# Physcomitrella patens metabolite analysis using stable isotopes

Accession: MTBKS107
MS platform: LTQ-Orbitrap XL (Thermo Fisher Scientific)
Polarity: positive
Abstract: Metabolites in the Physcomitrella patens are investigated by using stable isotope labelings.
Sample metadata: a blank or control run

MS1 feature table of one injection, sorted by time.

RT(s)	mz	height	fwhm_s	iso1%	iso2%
1906	348.274	3.2e3	20	-	-
1908	286.201	8.3e3	42	-	-
1908	110.522	5.4e3	60	-	-
1911	302.232	7.3e3	20	-	-
1911	289.237	3.5e3	346	-	-
1913	223.118	3.7e3	212	-	-
1913	211.133	3.6e3	169	-	-
1916	442.292	3.9e3	131	-	-
1916	267.159	3.5e3	239	-	-
1918	472.436	3.8e3	145	-	-
1921	195.084	6.8e3	30	-	-
1921	442.337	4.4e3	22	-	-
1923	578.316	3.6e3	120	-	-
1926	110.008	4.1e3	25	-	-
1926	324.238	3.5e3	100	-	-
1928	198.105	3.3e3	37	-	-
1936	358.082	3.4e3	37	-	-
1938	233.983	4.9e3	50	-	-
1943	230.984	4.5e3	70	-	-
1943	205.523	4.1e3	225	-	-
1943	217.956	4.0e3	97	-	-
1948	204.026	8.1e3	60	-	-
1948	265.972	6.8e3	22	-	-
1948	195.091	6.7e3	108	-	-
1948	250.050	6.1e3	25	-	-
1948	233.979	5.4e3	35	-	-
1948	250.209	5.0e3	264	-	-
1948	578.391	4.2e3	27	-	-
1948	178.027	3.9e3	65	-	-
1948	191.953	3.9e3	99	-	-
1951	564.337	3.2e3	108	-	-
1953	281.051	1.8e4	175	-	-
1953	332.119	1.2e4	112	30	-
1953	266.232	9.1e3	50	-	-
1953	324.069	6.8e3	22	-	-
1953	406.923	4.8e3	22	-	-
1953	283.066	4.0e3	12	-	-
1953	152.016	3.3e3	169	-	-
1953	239.164	3.2e3	60	-	-
1956	167.055	1.5e4	22	-	-
1956	386.015	1.3e4	10	-	-
1956	406.138	1.3e4	165	25	-
1956	357.061	1.0e4	12	-	-
1956	252.046	9.6e3	22	-	-
1956	431.384	9.4e3	296	-	-
1956	210.047	8.1e3	20	-	-
1956	232.190	7.5e3	10	-	-
1956	237.019	6.2e3	22	-	-
1956	150.044	6.1e3	20	-	-
1956	299.061	5.8e3	248	-	-
1956	520.353	5.8e3	70	-	-
1956	278.045	4.7e3	42	-	-
1956	282.050	4.2e3	48	-	-
1956	151.042	4.2e3	10	-	-
1956	211.045	4.1e3	22	-	-
1956	431.080	3.9e3	17	-	-
1956	283.024	3.4e3	35	-	-
1956	629.194	3.4e3	57	-	-
1956	310.222	3.4e3	100	-	-
1956	122.096	3.3e3	17	-	-
1956	223.053	3.3e3	93	-	-
1956	564.374	3.3e3	90	-	-
1956	464.358	3.3e3	192	-	-
1958	435.168	7.3e3	222	-	-
1958	422.329	4.1e3	85	-	-
1966	344.243	1.1e4	45	22	-
1966	223.060	8.4e3	28	-	-
1966	269.174	4.2e3	122	-	-
1966	279.232	3.4e3	235	-	-
1968	214.180	6.7e3	20	-	-
1968	144.982	3.4e3	106	-	-
1968	347.225	3.3e3	125	-	-
1971	376.269	9.3e3	60	27	-
1971	259.238	5.7e3	18	-	-
1971	434.310	4.0e3	202	-	-
1973	343.295	1.4e4	10	-	-
1981	288.217	1.5e4	28	-	-
1981	520.353	6.1e3	43	-	-
1981	243.159	3.7e3	50	-	-
1988	258.206	1.1e4	20	-	-
1988	223.057	4.4e3	88	-	-
1988	213.148	4.0e3	281	-	-
1988	272.185	3.5e3	15	-	-
1988	508.348	3.3e3	28	-	-
1991	253.220	3.5e3	25	-	-
1991	338.254	3.3e3	63	-	-
1993	285.169	3.5e3	33	-	-
1996	149.023	5.2e3	288	-	-
1996	402.321	3.7e3	25	-	-
1996	123.080	3.4e3	325	-	-
2001	205.107	7.9e3	269	-	-
2001	195.093	3.4e3	33	-	-
2001	463.309	3.4e3	135	-	-
2004	195.084	4.6e3	23	-	-
2006	368.264	5.7e3	30	-	-
2006	246.134	3.6e3	103	-	-
2006	375.256	3.5e3	188	-	-
2006	596.363	3.4e3	33	-	-
2006	424.290	3.2e3	53	-	-
2008	184.961	5.3e3	125	-	-
2008	280.248	4.9e3	17	-	-
2008	156.966	3.5e3	113	-	-
2008	430.243	3.2e3	40	-	-
2011	187.959	3.2e3	38	-	-
2013	223.060	5.2e3	18	-	-
2013	380.077	4.7e3	133	-	-
2013	197.117	3.7e3	321	-	-
2013	207.030	3.7e3	55	-	-
2013	400.269	3.2e3	83	-	-
2016	475.297	5.8e3	143	-	-
2016	137.132	4.1e3	277	-	-
2016	205.017	3.7e3	153	-	-
2016	253.179	3.2e3	43	-	-
2024	445.317	9.7e3	13	-	-
2026	169.977	1.1e4	138	-	-
2026	191.164	3.9e3	13	-	-
2029	288.253	1.2e4	12	-	-
2029	110.008	3.8e3	85	-	-
2029	490.265	3.2e3	30	-	-
2034	195.083	6.8e3	15	-	-
2034	195.091	6.6e3	45	-	-
2034	112.018	5.4e3	120	-	-
2034	130.521	4.3e3	60	-	-
2034	224.988	3.7e3	170	-	-
2039	409.031	1.0e4	128	-	-
2039	102.034	4.1e3	78	-	-
2039	310.016	3.4e3	113	-	-
2039	758.221	3.3e3	80	-	-
2041	195.084	4.7e3	43	-	-
2044	308.243	4.5e3	27	-	-
2044	509.194	4.1e3	45	-	-
2044	325.201	3.5e3	22	-	-
2044	464.136	3.3e3	50	-	-
2046	332.243	1.1e4	120	-	-
2046	297.242	8.2e3	375	-	-
2049	628.194	1.0e4	70	47	-
2049	556.172	5.5e3	103	-	-
2049	328.211	5.3e3	52	-	-
2049	482.154	5.2e3	120	-	-
2049	358.082	4.2e3	35	-	-
2049	204.967	4.1e3	259	-	-
2049	281.123	4.1e3	135	-	-
2049	198.105	3.5e3	43	-	-
2049	322.186	3.3e3	35	-	-
2051	197.117	4.1e3	35	-	-
2051	390.212	3.9e3	50	-	-
2051	815.213	3.3e3	133	-	-
2056	354.932	4.7e3	229	-	-
2059	402.285	8.7e3	85	-	-
2059	474.270	6.6e3	300	-	-
2059	442.292	5.2e3	120	-	-
2059	372.241	4.4e3	40	-	-
2059	532.349	3.5e3	168	-	-
2061	195.085	6.9e3	13	-	-
2064	346.258	1.1e4	150	-	-
2064	301.201	3.6e3	18	-	-
2066	388.233	8.1e3	583	-	-
2066	448.233	7.6e3	10	-	-
2066	450.160	5.0e3	37	-	-
2069	352.251	1.1e4	10	-	-
2071	271.190	5.7e3	32	-	-
2071	207.030	3.2e3	22	-	-
2074	400.273	8.0e3	30	-	-
2074	198.109	5.6e3	128	-	-
2074	280.129	4.9e3	85	-	-
2074	373.098	3.9e3	158	-	-
2074	479.304	3.7e3	132	-	-
2076	661.437	1.4e4	25	-	-
2076	300.253	1.3e4	15	-	-
2076	553.384	7.0e3	30	-	-
2076	320.316	4.7e3	43	-	-
2076	465.289	3.9e3	213	-	-
2076	219.174	3.7e3	12	-	-
2079	255.195	4.8e3	22	-	-
2079	300.217	3.7e3	110	-	-
2079	578.417	3.5e3	15	-	-
2081	302.232	8.8e3	28	-	-
2081	578.390	4.8e3	100	-	-
2081	449.293	3.8e3	232	-	-
2081	935.291	3.3e3	33	-	-
2086	223.059	9.1e3	28	-	-
2086	223.067	7.6e3	145	-	-
2086	392.108	5.6e3	60	-	-
2086	532.353	5.1e3	27	-	-
2086	186.981	4.5e3	168	-	-
2086	382.243	4.3e3	100	-	-
2086	139.988	4.1e3	449	-	-
2086	467.304	4.0e3	102	-	-
2086	430.243	3.7e3	75	-	-
2086	358.249	3.6e3	135	-	-
2086	490.265	3.6e3	47	-	-
2086	414.248	3.4e3	33	-	-
2086	322.258	3.4e3	123	-	-
2088	802.439	1.8e4	45	-	-
2088	360.311	9.8e3	322	-	-
2088	634.418	5.3e3	32	-	-
2088	436.290	5.2e3	198	-	-
2088	359.261	5.0e3	270	-	-
2088	378.357	4.2e3	70	-	-
2088	554.353	3.7e3	87	-	-
